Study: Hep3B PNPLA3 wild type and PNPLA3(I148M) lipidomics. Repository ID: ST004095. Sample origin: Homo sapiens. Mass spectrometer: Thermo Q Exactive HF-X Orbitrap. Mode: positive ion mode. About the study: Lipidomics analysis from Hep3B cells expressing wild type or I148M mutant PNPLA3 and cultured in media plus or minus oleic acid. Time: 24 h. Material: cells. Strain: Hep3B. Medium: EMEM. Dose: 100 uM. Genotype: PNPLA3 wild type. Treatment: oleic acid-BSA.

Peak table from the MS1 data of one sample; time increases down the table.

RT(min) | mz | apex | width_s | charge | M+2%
22.31 | 1070.9676 | 5.7e6 | 5 | 1 | 35
22.31 | 1035.8717 | 4.3e6 | 5 | 1 | 37
22.31 | 715.6599 | 4.0e6 | 6 | 1 | 18
22.31 | 603.5347 | 2.5e6 | 5 | - | -
22.31 | 1056.9883 | 1.7e6 | 5 | 1 | -
22.31 | 1055.9699 | 9.3e5 | 5 | - | -
22.31 | 1699.5308 | 8.2e5 | 4 | - | -
22.31 | 1667.5578 | 7.1e5 | 4 | - | -
22.31 | 1036.9265 | 6.7e5 | 4 | - | -
22.31 | 1054.9719 | 5.9e5 | 4 | - | -
22.31 | 253.7307 | 5.9e5 | 5 | - | -
22.31 | 605.5480 | 5.4e5 | 6 | - | -
22.31 | 674.6191 | 5.0e5 | 179 | - | -
22.33 | 1985.8350 | 1.8e6 | 4 | 1 | 85
22.33 | 1005.5578 | 1.0e6 | 6 | - | -
22.33 | 1745.6016 | 5.7e5 | 7 | - | -
22.34 | 1040.9562 | 4.9e6 | 13 | - | -
22.34 | 1046.9610 | 1.6e6 | 4 | - | -
22.34 | 866.8530 | 1.5e6 | 5 | 1 | -
22.34 | 1959.8173 | 1.2e6 | 4 | - | -
22.34 | 584.4731 | 9.8e5 | 194 | - | -
22.37 | 779.6686 | 9.3e5 | 4 | - | -
22.37 | 481.4434 | 5.2e5 | 30 | - | -
22.37 | 661.6134 | 5.0e5 | 10 | - | -
22.39 | 1306.2387 | 2.6e6 | 4 | 1 | 44
22.39 | 1427.3284 | 2.3e6 | 4 | 1 | 60
22.39 | 383.3669 | 1.1e6 | 7 | 1 | -
22.39 | 1363.2955 | 6.9e5 | 6 | 1 | 84
22.39 | 287.2731 | 6.4e5 | 4 | - | -
22.39 | 1980.8493 | 5.9e5 | 4 | - | -
22.39 | 1616.5313 | 5.7e5 | 6 | - | -
22.40 | 1975.8824 | 5.3e6 | 4 | 1 | -
22.40 | 800.7277 | 4.6e6 | 5 | 1 | 21
22.40 | 670.6501 | 4.0e6 | 4 | 1 | -
22.40 | 1328.2195 | 2.3e6 | 5 | 1 | 56
22.40 | 1981.8378 | 1.2e6 | 4 | - | -
22.40 | 979.8993 | 8.2e5 | 10 | - | -
22.40 | 697.6600 | 6.5e5 | 4 | - | -
22.40 | 1453.3419 | 5.9e5 | 6 | 1 | -
22.41 | 1641.5430 | 1.7e6 | 5 | 1 | 62
22.41 | 1647.5010 | 9.3e5 | 5 | 1 | -
22.41 | 714.6581 | 5.4e5 | 28 | - | -
22.43 | 1044.9524 | 5.5e6 | 5 | 1 | -
22.43 | 1009.8558 | 4.3e6 | 10 | 1 | 31
22.43 | 603.5346 | 3.1e6 | 5 | 1 | -
22.43 | 1012.9254 | 2.5e6 | 5 | 1 | -
22.43 | 1959.8195 | 1.7e6 | 4 | 1 | 93
22.43 | 998.0841 | 7.9e5 | 10 | - | -
22.43 | 1067.9738 | 7.2e5 | 12 | - | -
22.43 | 1615.5267 | 5.9e5 | 5 | - | -
22.43 | 980.8898 | 5.8e5 | 9 | - | -
22.43 | 247.2269 | 5.2e5 | 11 | - | -
22.45 | 689.6438 | 5.0e6 | 6 | 1 | 13
22.45 | 760.6721 | 1.0e6 | 21 | - | -
22.45 | 1031.9729 | 9.6e5 | 8 | - | -
22.45 | 746.5625 | 6.9e5 | 191 | 1 | -
22.46 | 1933.8057 | 1.7e6 | 5 | 1 | -
22.46 | 1092.9893 | 1.1e6 | 5 | 1 | -
22.46 | 214.4530 | 8.8e5 | 6 | - | -
22.46 | 932.9013 | 6.4e5 | 6 | 1 | -
22.46 | 659.5133 | 5.8e5 | 16 | - | -
22.46 | 944.9002 | 5.4e5 | 23 | 1 | -
22.48 | 1018.9372 | 5.3e6 | 6 | 1 | 29
22.48 | 663.6288 | 2.3e6 | 5 | 1 | -
22.48 | 577.5189 | 2.3e6 | 6 | 1 | -
22.48 | 1907.7877 | 1.2e6 | 6 | 1 | 92
22.48 | 394.3527 | 7.7e5 | 84 | - | -
22.48 | 954.2383 | 6.4e5 | 5 | - | -
22.48 | 971.7052 | 6.1e5 | 5 | - | -
22.49 | 906.8849 | 1.2e6 | 5 | 1 | 21
22.51 | 1028.9599 | 7.2e6 | 6 | 1 | 30
22.52 | 941.8515 | 3.0e6 | 5 | 1 | 22
22.52 | 992.9214 | 1.5e6 | 4 | 1 | -
22.52 | 957.8246 | 8.1e5 | 5 | 1 | 26
22.52 | 551.5037 | 7.0e5 | 5 | 1 | -
22.54 | 826.7434 | 1.4e6 | 5 | 1 | 20
22.58 | 996.9317 | 5.2e5 | 6 | 1 | -
22.63 | 998.8909 | 1.1e6 | 6 | 1 | -
22.65 | 1007.8992 | 1.6e6 | 6 | 1 | 26
22.65 | 703.6542 | 8.9e5 | 186 | 1 | -
22.65 | 1058.9684 | 8.0e5 | 6 | 1 | 26
22.65 | 1023.8729 | 5.8e5 | 6 | 1 | -
22.68 | 946.9160 | 3.3e6 | 6 | 1 | 30
22.68 | 750.7123 | 2.7e6 | 6 | 1 | -
22.68 | 1483.3901 | 1.5e6 | 5 | 1 | 66
22.69 | 1047.9285 | 1.5e6 | 6 | 1 | 29
22.69 | 1069.9882 | 1.4e6 | 7 | 1 | 22
22.69 | 981.8841 | 1.1e6 | 6 | 1 | -
22.69 | 1068.9884 | 9.1e5 | 11 | - | -
22.69 | 1032.9530 | 6.6e5 | 5 | 1 | -
22.69 | 1099.0002 | 6.5e5 | 6 | 1 | 33
22.69 | 1063.9027 | 5.8e5 | 6 | 1 | -
22.71 | 1263.1873 | 7.0e5 | 6 | 1 | 58
22.72 | 920.9004 | 7.2e6 | 6 | 1 | 23
22.72 | 647.6335 | 1.6e6 | 7 | 1 | 16
22.72 | 925.8549 | 6.6e5 | 7 | 1 | -
22.72 | 577.5186 | 5.9e5 | 8 | - | -
22.74 | 950.9110 | 5.0e6 | 6 | 1 | 23
22.75 | 621.6194 | 9.8e5 | 8 | 1 | -
22.77 | 1212.9896 | 1.4e6 | 6 | 1 | 48
22.77 | 780.7221 | 6.8e5 | 6 | 1 | -
22.77 | 752.7114 | 5.3e5 | 6 | - | -
22.79 | 1436.3104 | 2.1e6 | 6 | 1 | 60
22.79 | 894.8842 | 1.9e6 | 5 | 1 | 25
22.79 | 1076.0144 | 8.1e5 | 5 | 1 | -
22.79 | 1414.3337 | 5.9e5 | 5 | 1 | 64
22.80 | 1457.3755 | 1.1e6 | 9 | 1 | 87
22.82 | 776.7276 | 1.2e6 | 6 | 1 | -
22.86 | 663.6394 | 7.3e5 | 147 | - | -
22.88 | 1021.9130 | 4.8e6 | 6 | 1 | 24
22.88 | 1072.9834 | 2.1e6 | 6 | 1 | 30
22.88 | 1037.8874 | 1.6e6 | 6 | 1 | 35
22.89 | 1027.9114 | 9.4e5 | 169 | - | -
22.89 | 717.6734 | 8.8e5 | 8 | 1 | -
22.89 | 1057.9909 | 8.1e5 | 7 | 1 | -
22.89 | 603.5344 | 7.1e5 | 7 | 1 | -
22.89 | 1056.9897 | 6.0e5 | 8 | - | -
22.91 | 1046.9682 | 1.8e6 | 6 | 1 | 36
22.91 | 1011.8682 | 1.1e6 | 6 | 1 | 35
22.92 | 995.8977 | 3.9e6 | 6 | 1 | 26
22.92 | 577.5183 | 5.8e5 | 7 | - | -
22.92 | 1032.9819 | 5.4e5 | 18 | 1 | -
22.94 | 691.6608 | 5.6e5 | 8 | 1 | -
22.96 | 934.9156 | 8.2e5 | 6 | 1 | 23
22.96 | 1379.3277 | 6.3e5 | 5 | 1 | -
22.99 | 969.8826 | 1.8e6 | 6 | 1 | 22
23.06 | 1030.9742 | 1.6e6 | 13 | 1 | -
23.06 | 738.7127 | 5.1e5 | 5 | - | -
23.11 | 1071.0048 | 2.4e6 | 8 | 1 | 31
23.16 | 1004.9577 | 2.4e6 | 8 | 1 | 27
23.17 | 760.6896 | 7.0e5 | 52 | - | -
23.19 | 1331.2496 | 1.0e6 | 6 | 1 | 68
23.19 | 1241.0201 | 5.9e5 | 6 | 1 | 48
23.22 | 948.9305 | 1.3e6 | 8 | 1 | 24
23.22 | 778.7440 | 1.0e6 | 6 | - | -
23.24 | 978.9417 | 1.5e6 | 5 | 1 | 19
23.30 | 922.9143 | 5.4e5 | 5 | 1 | -
23.31 | 1044.9894 | 4.0e6 | 13 | 1 | 31
23.34 | 1492.3715 | 2.3e6 | 6 | 1 | 64
23.34 | 758.6786 | 5.5e5 | 38 | - | -
23.36 | 779.7392 | 1.3e6 | 6 | 1 | -
23.36 | 1104.0451 | 1.1e6 | 6 | 1 | 38
23.36 | 757.6844 | 1.0e6 | 6 | - | -
23.36 | 760.6731 | 7.6e5 | 7 | - | -
23.36 | 1470.3973 | 7.0e5 | 6 | 1 | 70
23.36 | 739.5712 | 5.8e5 | 183 | - | -
23.36 | 509.4749 | 5.6e5 | 135 | - | -
23.36 | 243.2111 | 5.2e5 | 5 | - | -
23.37 | 808.7537 | 1.0e6 | 7 | 1 | 15
23.39 | 1514.4366 | 7.6e5 | 7 | 1 | 70
23.40 | 1281.0525 | 1.9e6 | 7 | 1 | 45
23.42 | 1018.9734 | 5.0e6 | 8 | 1 | 30
23.51 | 992.9576 | 3.4e6 | 6 | 1 | 28
23.62 | 369.3515 | 1.7e6 | 10 | 1 | -
23.63 | 1099.0363 | 6.3e5 | 6 | 1 | 27
23.73 | 1399.3113 | 5.4e5 | 7 | 1 | 54
23.82 | 1073.0204 | 7.0e5 | 7 | 1 | 33
23.87 | 271.1515 | 1.7e6 | 169 | 1 | -
24.03 | 369.3514 | 6.2e6 | 7 | 1 | 4
24.03 | 1543.4841 | 2.6e6 | 5 | 1 | 65
24.03 | 780.7587 | 2.1e6 | 7 | 1 | 24
24.35 | 369.3514 | 2.6e6 | 6 | 1 | -
24.35 | 1491.4529 | 8.3e5 | 5 | 1 | 81
24.60 | 760.6896 | 7.0e5 | 95 | - | -
24.62 | 234.0971 | 1.1e6 | 190 | - | -
24.68 | 902.8169 | 7.5e6 | 4 | 1 | -
24.68 | 876.8008 | 5.2e6 | 4 | 1 | 27
24.68 | 850.7848 | 2.1e6 | 4 | 1 | 28
24.68 | 874.7856 | 1.9e6 | 4 | 1 | -
24.68 | 848.7699 | 1.8e6 | 4 | 1 | -
24.68 | 930.8481 | 1.1e6 | 4 | 1 | -
24.68 | 822.7540 | 8.6e5 | 4 | - | -
24.68 | 907.7727 | 7.9e5 | 4 | 1 | -
24.68 | 824.7681 | 6.2e5 | 4 | - | -
24.68 | 929.8294 | 6.2e5 | 7 | - | -
24.68 | 603.5336 | 6.1e5 | 8 | - | -
24.68 | 900.8020 | 6.0e5 | 8 | - | -
24.68 | 577.5174 | 5.4e5 | 4 | 1 | -
24.68 | 881.7553 | 5.0e5 | 4 | - | -
24.79 | 285.1308 | 5.1e5 | 167 | - | -
24.90 | 717.6119 | 9.3e5 | 158 | - | -
24.94 | 211.1328 | 7.6e5 | 194 | - | -
24.97 | 504.0407 | 8.8e5 | 10 | 1 | -
24.99 | 760.6743 | 6.0e5 | 10 | - | -
25.00 | 707.6054 | 1.2e6 | 205 | 1 | -
25.00 | 1028.9155 | 7.1e5 | 147 | - | -
25.02 | 213.0869 | 1.7e6 | 4 | - | -
25.02 | 217.1046 | 1.2e6 | 170 | - | -
25.03 | 226.9515 | 5.2e6 | 5 | 1 | -
25.03 | 294.9389 | 1.2e6 | 5 | - | -
25.03 | 362.9262 | 1.2e6 | 5 | - | -
25.03 | 430.9138 | 1.0e6 | 5 | - | -
25.03 | 498.9012 | 5.8e5 | 4 | - | -
25.03 | 215.1252 | 5.7e5 | 139 | - | -
25.05 | 288.9220 | 1.5e6 | 5 | - | -
25.05 | 272.9444 | 8.9e5 | 5 | - | -
25.05 | 242.9255 | 8.6e5 | 4 | - | -
25.05 | 356.9093 | 5.4e5 | 5 | - | -
25.05 | 340.9319 | 5.0e5 | 5 | - | -
25.06 | 249.1547 | 9.8e5 | 6 | 1 | -
25.06 | 220.9347 | 8.5e5 | 7 | - | -
25.06 | 265.1323 | 5.5e5 | 13 | - | -
25.08 | 230.1238 | 1.7e6 | 7 | 1 | 14
25.09 | 211.0928 | 5.7e5 | 10 | 1 | -
25.16 | 246.1013 | 2.7e6 | 13 | 1 | -
25.16 | 205.0748 | 5.8e5 | 14 | 1 | -
25.17 | 227.0703 | 4.1e6 | 15 | 1 | 1
25.17 | 285.2172 | 5.8e5 | 8 | 1 | -
25.19 | 760.5852 | 1.3e6 | 8 | 1 | 14
25.19 | 786.6008 | 9.6e5 | 8 | 1 | -
25.19 | 316.0016 | 6.5e5 | 14 | 1 | -
25.28 | 208.0394 | 1.8e6 | 26 | 1 | -
